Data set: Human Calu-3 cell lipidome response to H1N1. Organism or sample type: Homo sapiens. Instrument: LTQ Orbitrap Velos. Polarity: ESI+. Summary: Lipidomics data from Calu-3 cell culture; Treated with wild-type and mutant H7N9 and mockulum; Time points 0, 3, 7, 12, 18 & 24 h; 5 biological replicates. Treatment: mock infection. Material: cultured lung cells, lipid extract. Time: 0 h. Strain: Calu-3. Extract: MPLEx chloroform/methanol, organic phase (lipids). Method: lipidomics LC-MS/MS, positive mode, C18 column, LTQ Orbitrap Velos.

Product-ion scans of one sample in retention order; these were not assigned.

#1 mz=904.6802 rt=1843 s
(97.1002, 50)
(111.1159, 65)
(117.0895, 118)
(133.0841, 999)
(175.0927, 36)
(177.1093, 172)
(184.0704, 214)
(184.7946, 31)
(330.7296, 32)
(401.1645, 26)
(424.0859, 27)
(497.3051, 28)
(528.5973, 31)
(542.9189, 29)

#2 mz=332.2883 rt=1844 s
(91.0529, 31)
(98.9830, 22)
(108.0429, 21)
(109.9229, 12)
(119.0839, 113)
(142.9937, 14)
(240.2646, 107)
(248.1975, 123)
(266.9426, 15)
(267.9324, 20)
(290.2432, 382)
(332.2883, 999)

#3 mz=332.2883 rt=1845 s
(107.9872, 26)
(171.1071, 23)
(177.9373, 23)
(189.1708, 35)
(195.0771, 16)
(245.0119, 24)
(246.9615, 29)
(252.9671, 25)
(254.0095, 29)
(272.0963, 30)
(273.0809, 44)
(278.2076, 17)
(279.1526, 32)
(287.1292, 18)
(290.3120, 358)
(302.2616, 19)
(303.1660, 31)
(305.3216, 22)
(314.2090, 318)
(315.1963, 275)
(316.0999, 34)
(332.2903, 999)

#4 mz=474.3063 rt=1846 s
(250.0594, 28)
(306.1208, 314)
(325.3057, 270)
(362.1830, 999)
(418.2004, 24)
(418.2477, 97)

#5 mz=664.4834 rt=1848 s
(184.0231, 999)
(481.5410, 22)
(510.4645, 44)
(524.1658, 40)
(542.0711, 72)
(552.3929, 27)
(579.0864, 24)
(603.5061, 29)
(604.5061, 56)
(608.4871, 274)
(620.2351, 27)
(646.3239, 146)
(647.4310, 252)
(656.1133, 44)

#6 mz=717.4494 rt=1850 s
(191.0608, 64)
(410.1971, 26)
(532.2430, 65)
(588.2946, 28)
(644.3401, 270)
(699.7911, 144)
(700.4283, 999)

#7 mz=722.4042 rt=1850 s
(184.0707, 39)
(191.1401, 24)
(213.1218, 185)
(532.2701, 465)
(722.4033, 999)

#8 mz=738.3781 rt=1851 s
(184.0707, 367)
(213.1227, 8)
(229.0959, 44)
(505.2064, 8)
(532.2310, 10)
(533.2387, 10)
(545.2424, 10)
(546.2452, 14)
(548.2430, 98)
(694.3347, 53)
(695.3390, 228)
(738.3775, 999)

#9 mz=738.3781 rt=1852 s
(183.9999, 164)
(532.3561, 20)
(545.3009, 43)
(546.3723, 45)
(548.2471, 840)
(549.0022, 65)
(591.5292, 28)
(653.0322, 22)
(677.7445, 24)
(678.7145, 44)
(679.5443, 23)
(680.3915, 75)
(681.4620, 47)
(694.4000, 936)
(695.4719, 999)
(696.5200, 35)
(719.1664, 27)
(720.4213, 76)
(721.5283, 21)

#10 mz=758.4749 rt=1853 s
(184.0098, 999)
(281.0563, 358)
(341.1127, 69)
(355.1583, 83)
(429.1279, 286)
(430.2631, 45)
(483.3222, 44)
(503.1758, 307)
(596.3576, 53)
(671.4851, 55)
(673.2715, 54)
(674.4216, 105)
(697.4978, 51)
(698.6179, 76)
(699.7227, 89)
(700.8721, 72)
(715.1801, 83)
(723.7194, 56)
(736.5406, 44)
(738.8853, 67)
(740.4424, 460)
(741.6320, 120)

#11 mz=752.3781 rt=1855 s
(340.2739, 22)
(418.2245, 22)
(477.3457, 71)
(530.2632, 857)
(546.3065, 90)
(548.4116, 34)
(562.2745, 999)
(563.3585, 103)
(694.4431, 39)
(695.3687, 89)
(696.3828, 50)
(708.3765, 114)
(709.4464, 134)
(724.5068, 27)
(734.0853, 25)
(734.9861, 34)
(735.6848, 22)
(737.4116, 24)

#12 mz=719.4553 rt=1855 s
(135.0784, 54)
(149.0941, 21)
(184.0705, 999)
(185.0741, 92)
(191.1400, 479)
(192.1435, 342)
(193.1466, 73)
(500.2659, 22)
